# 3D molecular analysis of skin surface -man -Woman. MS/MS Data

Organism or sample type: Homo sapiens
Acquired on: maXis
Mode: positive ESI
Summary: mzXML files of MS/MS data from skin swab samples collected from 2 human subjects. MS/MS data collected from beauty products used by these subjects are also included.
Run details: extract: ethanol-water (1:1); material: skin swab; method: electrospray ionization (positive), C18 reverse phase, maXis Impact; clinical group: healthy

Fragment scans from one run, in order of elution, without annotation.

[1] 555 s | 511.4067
strong (>30%): 148.968 149.131 150.935 226.954 242.932 306.897 318.797 331.248 358.884 397.262 417.349 444.861 446.920 447.312 449.052 474.819 508.375 509.687
medium (5-30%): 508.671

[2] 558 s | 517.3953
strong (>30%): 158.968 226.953 233.102 234.117 236.133 261.099 261.157 266.264 284.903 306.848 332.911 337.035 362.913 402.315 430.328 471.310 475.190 492.218 507.319 515.262 515.321 515.366 515.429
medium (5-30%): 310.987 381.290 486.757 502.185 515.805

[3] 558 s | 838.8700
strong (>30%): 226.950 362.928 835.604
medium (5-30%): 103.054 125.028 216.914 227.948 258.891 294.933 296.934 362.977 386.164 430.853 430.901 485.230 498.905 617.373 673.085 697.978 701.526 704.883 770.831 770.870 772.745 802.776 806.095 808.038 816.032 818.837 836.876

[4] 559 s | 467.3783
strong (>30%): 196.085 264.925 329.378 333.683 352.155 366.300 399.300 401.311 409.833 429.378 430.386 457.723 461.277 465.226 465.372
medium (5-30%): 257.223 264.068 385.169 386.686 453.555

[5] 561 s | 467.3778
strong (>30%): 163.108 195.141 226.951 306.842 362.924 393.845 397.229 411.364 429.322 429.367 430.407 431.420 452.431 461.750 462.118 465.165 465.375
medium (5-30%): 223.849

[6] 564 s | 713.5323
strong (>30%): 139.071 205.094 226.969 243.929 245.065 281.081 283.153 285.129 311.279 347.178 401.195 402.200 444.873 456.807 467.381 473.228 567.465 577.550 585.484 640.233 676.960 680.974 681.499 687.435 691.439 691.768 692.135 692.461 709.825 710.164 710.471 710.489 710.512 710.532 710.630 711.985

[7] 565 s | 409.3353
strong (>30%): 115.122 130.938 158.959 187.055 211.245 216.918 226.945 239.063 250.170 285.755 286.779 294.925 297.755 361.327 367.135 367.814 369.128 389.128 402.081 402.827 407.282 407.342 407.446
medium (5-30%): 181.838 368.188

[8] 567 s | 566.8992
strong (>30%): 226.950 294.943 362.922 430.908
medium (5-30%): 91.035 112.100 158.961 228.952 243.881 269.097 313.188 331.323 337.098 359.165 359.965 362.310 363.936 364.933 385.855 397.352 430.965 431.911 432.868 476.484 498.898 547.365 558.198 563.401 563.472 564.434 564.573 564.649 566.903

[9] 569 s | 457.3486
strong (>30%): 120.949 184.894 232.186 247.097 256.961 322.710 326.885 345.219 346.217 371.168 423.359 438.039 448.102 453.973 455.161 455.195 455.299 455.338 455.378

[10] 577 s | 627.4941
strong (>30%): 90.974 126.091 226.949 261.118 286.218 308.293 312.308 321.322 491.379 560.918 582.048 591.628 596.406 601.746 624.624 624.730 624.902 625.091 625.404 625.733 625.899
medium (5-30%): 246.946 304.062 309.287 337.101 397.308 398.384 430.892 486.362 542.434 563.490 578.634 596.912 624.395 624.972 625.635

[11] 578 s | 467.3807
strong (>30%): 155.937 393.336 403.214 405.471 424.839 464.307 465.161 465.247
medium (5-30%): 231.764 445.363

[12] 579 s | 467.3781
strong (>30%): 106.948 136.950 226.942 232.902 251.266 368.390 397.230 411.675 435.676 441.541 464.333 464.427 465.376

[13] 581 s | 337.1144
strong (>30%): 129.983 225.102 241.238 256.059 257.156 269.964 296.037 303.082 303.317 305.129 321.329 335.175 335.299
medium (5-30%): 288.777

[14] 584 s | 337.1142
strong (>30%): 96.864 168.082 179.991 200.978 211.129 226.946 252.748 254.793 268.266 273.076 321.300 322.314 332.389 335.124 335.204

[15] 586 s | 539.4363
strong (>30%): 238.938 264.920 289.144 298.344 333.026 336.921 470.332 504.291 508.290 515.351 517.313 536.382 536.631 537.147 537.364 537.456 537.622 537.881
medium (5-30%): 340.782 342.423

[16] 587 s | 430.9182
strong (>30%): 226.949
medium (5-30%): 96.919 109.098 118.936 137.129 158.958 228.954 229.210 252.873 294.944 311.292 312.298 318.990 362.926 365.117 428.368 429.312 429.345
weak (<5%): 227.285 311.084

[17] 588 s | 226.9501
strong (>30%): 150.104 157.204 158.962 184.988 207.179
medium (5-30%): 90.974 116.950 132.959 136.924 145.953 159.966 225.116 225.139

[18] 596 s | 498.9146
strong (>30%): 226.952 362.925 430.910
medium (5-30%): 79.101 158.967 212.059 230.918 242.923 294.929 343.407 344.330 348.806 362.756 362.870 363.427 363.920 365.148 366.134 428.908 431.922 432.918 435.159 456.839 458.269 461.419 473.295 473.667 493.993 495.574 496.230 496.407 496.572 496.815 497.233 497.410 498.915

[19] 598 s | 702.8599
strong (>30%): 158.961 226.953 365.135 430.907 498.916 566.888 702.860
medium (5-30%): 90.977 94.960 216.090 221.122 230.930 289.920 294.932 296.943 304.106 309.275 344.862 365.106 366.138 414.096 431.923 568.885 634.562 634.877 635.882 642.761 685.441 699.509 699.565 700.105 700.450 700.768

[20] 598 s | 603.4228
strong (>30%): 204.901 226.953 603.422
medium (5-30%): 90.975 95.100 158.958 261.137 263.119 294.943 295.306 306.914 362.930 365.129 411.359 417.233 427.726 430.918 498.912 513.352 536.457 536.872 556.707 586.889 599.741 599.809 600.034 600.414 600.565 601.351 601.556

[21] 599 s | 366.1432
strong (>30%): 217.945 226.951 227.946 228.951 228.974 243.072 264.948 311.294 328.162 359.181 366.140
medium (5-30%): 362.857
